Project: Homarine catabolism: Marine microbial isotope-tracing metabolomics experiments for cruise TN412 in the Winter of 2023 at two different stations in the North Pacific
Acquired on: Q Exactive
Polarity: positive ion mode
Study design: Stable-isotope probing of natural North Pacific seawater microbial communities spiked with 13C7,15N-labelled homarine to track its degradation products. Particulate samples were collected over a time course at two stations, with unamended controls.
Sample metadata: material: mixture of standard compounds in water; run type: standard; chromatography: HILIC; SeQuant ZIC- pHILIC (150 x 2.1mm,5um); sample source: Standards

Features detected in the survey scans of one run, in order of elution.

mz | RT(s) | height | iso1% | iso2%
247.003 | 801 | 1.4e5 | - | -
107.061 | 801 | 9.3e4 | - | -
265.013 | 801 | 7.4e4 | - | -
150.019 | 801 | 4.2e4 | - | -
183.033 | 801 | 2.7e4 | - | -
114.559 | 802 | 3.0e4 | - | -
112.062 | 802 | 5.2e4 | - | -
248.985 | 802 | 3.6e4 | - | -
172.946 | 802 | 3.2e4 | - | -
314.014 | 803 | 6.3e4 | - | -
358.004 | 803 | 3.8e4 | - | -
105.996 | 803 | 3.3e4 | - | -
105.074 | 803 | 3.1e4 | - | -
96.056 | 803 | 2.7e4 | - | -
124.007 | 804 | 2.7e5 | - | -
274.034 | 804 | 1.0e5 | - | -
171.005 | 804 | 5.2e4 | - | -
187.038 | 804 | 5.2e4 | - | -
274.274 | 804 | 4.3e4 | - | -
67.055 | 804 | 3.5e4 | - | -
275.028 | 804 | 3.2e4 | - | -
98.985 | 805 | 2.4e5 | 8 | -
233.008 | 805 | 1.1e5 | - | -
94.546 | 806 | 1.2e5 | - | -
112.051 | 806 | 3.7e4 | - | -
203.007 | 806 | 3.3e4 | - | -
95.050 | 808 | 1.2e5 | - | -
113.110 | 808 | 8.7e4 | - | -
416.978 | 808 | 3.0e4 | - | -
259.009 | 808 | 2.6e4 | - | -
234.001 | 809 | 5.3e4 | - | -
170.027 | 810 | 2.6e4 | - | -
239.070 | 811 | 2.0e5 | - | -
216.096 | 811 | 5.3e4 | - | -
241.019 | 812 | 1.3e5 | - | -
141.005 | 813 | 8.0e4 | - | -
396.970 | 813 | 4.3e4 | - | -
319.114 | 813 | 2.8e4 | - | -
302.066 | 813 | 2.7e4 | - | -
184.029 | 813 | 5.1e4 | - | -
